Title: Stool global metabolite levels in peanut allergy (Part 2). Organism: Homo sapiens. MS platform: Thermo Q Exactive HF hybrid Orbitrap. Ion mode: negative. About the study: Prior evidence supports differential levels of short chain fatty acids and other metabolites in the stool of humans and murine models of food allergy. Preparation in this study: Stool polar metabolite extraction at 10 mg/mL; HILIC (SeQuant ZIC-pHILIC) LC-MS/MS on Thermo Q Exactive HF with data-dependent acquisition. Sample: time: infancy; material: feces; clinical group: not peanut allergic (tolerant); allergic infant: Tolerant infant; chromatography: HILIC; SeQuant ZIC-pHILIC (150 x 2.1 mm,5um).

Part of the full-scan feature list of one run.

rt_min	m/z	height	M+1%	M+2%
6.89	142.0503	6.2e4	-	-
6.89	96.9687	6.1e4	-	-
6.89	243.0620	5.9e4	-	-
6.89	171.5870	5.7e4	-	-
6.89	103.9979	5.2e4	-	-
6.89	134.0533	4.9e4	-	-
6.89	253.1304	4.9e4	-	-
6.89	413.2859	4.7e4	-	-
6.89	113.0346	3.8e4	-	-
6.89	263.0594	3.7e4	-	-
6.91	194.9964	2.1e5	-	-
6.91	173.0926	1.7e5	-	-
6.91	487.1670	1.5e5	18	-
6.91	173.0450	8.0e4	-	-
6.91	131.0706	6.7e4	-	-
6.91	94.9626	4.9e4	-	-
6.91	135.0444	4.6e4	-	-
6.91	160.0399	4.2e4	-	-
6.91	827.2675	4.0e4	-	-
6.91	174.9852	4.0e4	-	-
6.91	761.2151	3.6e4	-	-
6.91	91.0051	3.5e4	-	-
6.94	157.0500	1.8e5	-	-
6.94	344.1824	1.2e5	22	-
6.94	304.1513	1.1e5	-	-
6.94	147.0445	9.9e4	-	-
6.94	95.9791	5.7e4	-	-
6.94	578.2094	4.3e4	-	-
6.94	171.1020	3.6e4	-	-
6.97	103.0576	1.6e5	-	-
6.97	73.0170	1.3e5	-	-
6.97	116.0707	7.1e4	-	-
6.97	101.0235	6.1e4	-	-
6.97	195.0327	5.4e4	-	-
6.97	145.0499	5.4e4	-	-
6.97	218.1229	5.0e4	-	-
6.97	216.1068	3.6e4	-	-
6.99	735.2196	1.0e5	28	-
6.99	245.1393	7.7e4	-	-
6.99	292.1401	6.8e4	-	-
6.99	114.9354	5.8e4	-	-
6.99	191.0556	3.9e4	-	-
6.99	189.0763	3.6e4	-	-
7.02	287.1500	1.8e5	-	-
7.02	115.0756	1.3e5	-	-
7.02	289.1406	1.0e5	-	-
7.02	324.0232	9.0e4	-	-
7.02	130.0865	8.8e4	-	-
7.02	188.0923	7.7e4	-	-
7.02	405.2063	6.7e4	-	-
7.02	98.0238	5.6e4	-	-
7.02	204.0330	5.1e4	-	-
7.02	160.0969	4.6e4	-	-
7.02	160.0239	4.4e4	-	-
7.02	163.5732	4.3e4	-	-
7.02	164.5710	3.9e4	-	-
7.05	265.0928	1.1e5	8	-
7.05	123.9013	7.5e4	-	-
7.05	116.0344	6.1e4	-	-
7.05	71.0126	5.9e4	-	-
7.05	201.0763	3.7e4	-	-
7.05	166.9566	3.5e4	-	-
7.07	147.0444	1.5e5	-	-
7.07	116.0708	9.7e4	-	-
7.07	165.0682	7.8e4	-	-
7.07	235.1701	5.7e4	-	-
7.07	177.0763	5.3e4	-	-
7.07	160.0981	4.0e4	-	-
7.10	117.0548	1.5e5	-	-
7.10	91.0277	1.2e5	-	-
7.10	248.0537	5.9e4	-	-
7.10	483.1525	5.3e4	-	-
7.10	204.0636	5.3e4	-	-
7.10	251.1036	4.4e4	-	-
7.10	248.1139	4.1e4	-	-
7.10	93.0179	4.1e4	-	-
7.10	88.9927	3.5e4	-	-
7.13	117.0547	1.4e5	-	-
7.13	166.0776	6.8e4	-	-
7.13	87.0075	6.6e4	-	-
7.13	244.0937	5.6e4	-	-
7.13	175.0607	5.2e4	-	-
7.13	129.0911	4.9e4	-	-
7.13	173.0950	4.4e4	-	-
7.13	75.0076	4.0e4	-	-
7.13	687.1793	3.7e4	-	-
7.16	373.1584	6.3e4	-	-
7.16	96.9764	5.0e4	-	-
7.16	160.0249	4.6e4	-	-
7.16	353.1280	4.0e4	-	-
7.16	94.9631	3.6e4	-	-
7.16	125.8995	3.5e4	-	-
7.16	94.9966	3.5e4	-	-
7.16	136.0689	3.4e4	-	-
7.18	80.0106	7.2e4	-	-
7.18	135.0444	5.2e4	-	-
7.20	95.9791	7.9e4	-	-
7.20	89.2228	6.5e4	-	-
7.20	690.2098	5.0e4	-	-
7.20	256.2359	4.0e4	-	-
